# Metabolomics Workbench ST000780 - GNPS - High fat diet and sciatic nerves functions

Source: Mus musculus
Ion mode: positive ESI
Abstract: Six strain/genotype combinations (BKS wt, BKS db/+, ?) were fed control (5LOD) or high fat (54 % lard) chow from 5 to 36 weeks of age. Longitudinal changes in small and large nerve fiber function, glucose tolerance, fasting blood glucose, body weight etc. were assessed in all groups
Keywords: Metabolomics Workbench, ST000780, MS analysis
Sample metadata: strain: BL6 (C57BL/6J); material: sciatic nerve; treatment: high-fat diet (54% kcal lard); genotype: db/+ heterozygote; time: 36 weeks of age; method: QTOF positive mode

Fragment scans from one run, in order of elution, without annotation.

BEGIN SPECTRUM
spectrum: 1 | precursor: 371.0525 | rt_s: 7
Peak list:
<195.0336, 100>
<59.0629, 80>
<116.9664, 42>
<329.0028, 41>
<355.0682, 37>
<353.0526, 37>
<311.0058, 28>
<268.2589, 28>
<293.0036, 27>
<267.0147, 26>
END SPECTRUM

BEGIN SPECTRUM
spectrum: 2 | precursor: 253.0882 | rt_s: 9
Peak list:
<195.0349, 100>
<116.9679, 69>
<59.0628, 37>
<253.0894, 10>
<134.9774, 5>
<88.9370, 3>
<114.9516, 3>
END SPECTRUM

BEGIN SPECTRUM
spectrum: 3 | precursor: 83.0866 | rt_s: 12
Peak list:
<55.0537, 100>
<83.0828, 44>
END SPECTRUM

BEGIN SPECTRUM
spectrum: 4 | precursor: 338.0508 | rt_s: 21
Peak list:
<179.0403, 100>
<177.0438, 97>
<71.0380, 23>
<88.0645, 17>
<285.0478, 11>
<232.0454, 5>
<73.0359, 4>
<90.0619, 4>
<105.0910, 4>
<230.0449, 3>
END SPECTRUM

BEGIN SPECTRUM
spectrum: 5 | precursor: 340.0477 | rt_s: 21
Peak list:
<179.0403, 100>
<181.0378, 37>
<177.0434, 29>
<71.0386, 14>
<88.0644, 11>
<287.0431, 10>
<73.0354, 9>
<90.0614, 6>
<285.0450, 5>
<234.0419, 5>
END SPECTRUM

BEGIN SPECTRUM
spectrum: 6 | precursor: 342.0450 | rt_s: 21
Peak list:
<179.0404, 100>
<181.0370, 97>
<289.0406, 17>
<177.0431, 15>
<73.0365, 14>
<88.0641, 14>
<183.0357, 13>
<234.0405, 11>
<287.0453, 11>
<90.0621, 11>
END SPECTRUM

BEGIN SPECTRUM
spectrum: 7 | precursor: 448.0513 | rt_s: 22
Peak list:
<179.0392, 100>
<287.0453, 62>
<181.0373, 54>
<340.0500, 49>
<342.0428, 42>
<285.0473, 33>
<177.0419, 30>
<289.0447, 23>
<232.0455, 14>
<338.0475, 14>
END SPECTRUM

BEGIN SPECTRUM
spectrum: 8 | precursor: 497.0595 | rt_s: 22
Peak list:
<177.0437, 100>
<285.0511, 54>
<338.0525, 54>
<179.0415, 43>
<336.0537, 43>
<230.0464, 28>
<283.0555, 20>
<194.0723, 12>
<232.0468, 12>
<444.0590, 9>
END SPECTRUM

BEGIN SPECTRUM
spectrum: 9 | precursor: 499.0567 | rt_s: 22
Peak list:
<338.0517, 100>
<179.0405, 98>
<177.0427, 76>
<340.0433, 68>
<285.0460, 52>
<391.0536, 36>
<287.0435, 32>
<393.0479, 28>
<446.0562, 26>
<336.0484, 23>
END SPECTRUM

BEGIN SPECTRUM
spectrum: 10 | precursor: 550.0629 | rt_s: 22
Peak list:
<444.0614, 100>
<338.0489, 96>
<285.0467, 66>
<283.0571, 58>
<533.3201, 54>
<230.0558, 44>
<389.0693, 43>
<177.0412, 38>
<336.0522, 27>
<444.0881, 18>
END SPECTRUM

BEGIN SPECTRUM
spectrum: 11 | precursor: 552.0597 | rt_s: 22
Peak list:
<285.0442, 100>
<444.0608, 70>
<340.0442, 67>
<338.0502, 52>
<446.0547, 43>
<391.0539, 42>
<339.0504, 42>
<395.0410, 36>
<179.0439, 33>
<177.0426, 33>
END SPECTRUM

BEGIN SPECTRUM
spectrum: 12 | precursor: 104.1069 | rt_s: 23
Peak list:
<104.1036, 100>
<60.0803, 41>
<58.0649, 37>
<59.0728, 3>
END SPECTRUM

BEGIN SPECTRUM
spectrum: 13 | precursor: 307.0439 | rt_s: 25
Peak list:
<307.0415, 100>
<175.0012, 15>
<112.8963, 9>
<224.9840, 8>
<209.0161, 7>
<207.9969, 6>
<186.9932, 4>
<208.9779, 4>
<207.9825, 3>
<165.9667, 2>
END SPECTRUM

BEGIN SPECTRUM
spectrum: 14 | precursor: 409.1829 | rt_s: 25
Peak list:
<310.8469, 100>
<114.8931, 65>
<409.1826, 60>
<212.8685, 33>
<112.8958, 27>
<136.9404, 21>
<308.8496, 15>
<234.9158, 10>
<210.8722, 9>
<138.9383, 6>
END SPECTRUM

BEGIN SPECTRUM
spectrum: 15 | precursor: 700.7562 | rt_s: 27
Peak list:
<602.7789, 100>
<504.8070, 74>
<308.8481, 74>
<700.7529, 38>
<234.9158, 30>
<406.8264, 28>
<332.8941, 23>
<136.9412, 11>
<210.8745, 11>
<112.8951, 9>
END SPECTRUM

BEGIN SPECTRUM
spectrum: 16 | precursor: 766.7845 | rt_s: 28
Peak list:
<766.7786, 100>
<292.8771, 92>
<488.8275, 54>
<586.8052, 46>
<668.8097, 45>
<472.8592, 41>
<570.8432, 38>
<570.8211, 37>
<308.8495, 37>
<316.9229, 35>
END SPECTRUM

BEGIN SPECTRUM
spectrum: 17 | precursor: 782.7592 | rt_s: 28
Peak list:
<782.7612, 100>
<586.8057, 96>
<488.8278, 89>
<308.8510, 70>
<292.8736, 55>
<684.7817, 53>
<602.7734, 42>
<234.9172, 36>
<504.8171, 34>
<332.8931, 31>
END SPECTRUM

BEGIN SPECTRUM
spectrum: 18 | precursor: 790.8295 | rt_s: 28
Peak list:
<316.9212, 100>
<790.8329, 99>
<594.8748, 84>
<605.5530, 77>
<610.8488, 71>
<414.8962, 70>
<512.8729, 69>
<496.8967, 60>
<234.9156, 52>
<332.8937, 44>
END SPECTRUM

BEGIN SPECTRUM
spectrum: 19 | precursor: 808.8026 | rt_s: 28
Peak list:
<808.8069, 100>
<332.8982, 82>
<514.8733, 72>
<612.8502, 70>
<628.8309, 68>
<748.7659, 59>
<334.8926, 52>
<316.9169, 46>
<552.7990, 41>
<318.9208, 35>
END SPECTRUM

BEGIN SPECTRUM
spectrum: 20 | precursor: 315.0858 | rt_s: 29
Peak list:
<315.0846, 100>
<232.9910, 18>
<254.9733, 18>
<254.9014, 5>
<136.9380, 3>
<120.9250, 3>
<116.8962, 3>
<254.8698, 3>
<254.8953, 3>
<59.0620, 3>
END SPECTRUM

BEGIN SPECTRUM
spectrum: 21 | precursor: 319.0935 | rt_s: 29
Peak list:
<319.0959, 100>
<138.9384, 62>
<136.9402, 41>
<220.9408, 30>
<218.9444, 14>
<236.9160, 14>
<274.9080, 11>
<94.9305, 9>
<234.9216, 5>
<122.9251, 3>
END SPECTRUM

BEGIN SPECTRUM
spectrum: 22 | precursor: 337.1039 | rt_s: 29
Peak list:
<337.1020, 100>
<138.9389, 48>
<236.9168, 37>
<178.8757, 30>
<238.9145, 19>
<292.8813, 17>
<140.9383, 16>
<136.9390, 14>
<176.8724, 13>
<254.9699, 13>
END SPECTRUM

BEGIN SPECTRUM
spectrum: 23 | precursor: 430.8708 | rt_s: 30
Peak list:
<234.9168, 100>
<136.9402, 85>
<332.8932, 75>
<430.8648, 6>
<270.9461, 2>
END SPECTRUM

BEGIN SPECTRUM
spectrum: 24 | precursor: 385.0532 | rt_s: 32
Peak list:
<385.0548, 100>
<136.9405, 39>
<303.0518, 38>
<325.0367, 23>
<120.9668, 4>
<325.1045, 3>
<59.0616, 3>
<112.8975, 3>
<160.9016, 2>
<85.0317, 2>
END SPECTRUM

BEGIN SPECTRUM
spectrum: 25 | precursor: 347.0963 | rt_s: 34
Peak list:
<120.9666, 100>
<287.0794, 79>
<347.0983, 24>
<91.0559, 6>
<114.8935, 5>
<166.9689, 3>
<59.0648, 2>
<214.9574, 2>
END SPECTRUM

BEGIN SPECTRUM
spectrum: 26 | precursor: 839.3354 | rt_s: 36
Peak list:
<453.1681, 100>
<425.1357, 28>
<839.3406, 11>
END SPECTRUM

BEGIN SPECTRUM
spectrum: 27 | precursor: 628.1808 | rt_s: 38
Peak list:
<611.1533, 100>
<628.1798, 40>
<555.0928, 23>
<423.0010, 7>
<499.0296, 3>
<214.1398, 3>
<437.1953, 2>
END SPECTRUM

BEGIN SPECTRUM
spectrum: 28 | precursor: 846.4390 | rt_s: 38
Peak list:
<415.2097, 100>
<432.2367, 42>
<846.4373, 16>
<119.0860, 13>
<281.1380, 8>
<135.0806, 4>
END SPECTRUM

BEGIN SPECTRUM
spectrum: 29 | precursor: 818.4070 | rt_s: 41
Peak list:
<415.2113, 100>
<432.2391, 58>
<387.1835, 25>
<404.2079, 18>
<119.0871, 12>
<135.0782, 4>
<295.1153, 4>
<404.3027, 4>
<633.5886, 3>
<633.5665, 3>
END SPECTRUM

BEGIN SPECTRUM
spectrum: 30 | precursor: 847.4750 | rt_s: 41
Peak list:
<415.2105, 100>
<416.2145, 98>
<433.2407, 46>
<432.2371, 46>
<119.0864, 17>
<281.1384, 8>
<135.0812, 5>
<120.0896, 4>
<282.1403, 4>
END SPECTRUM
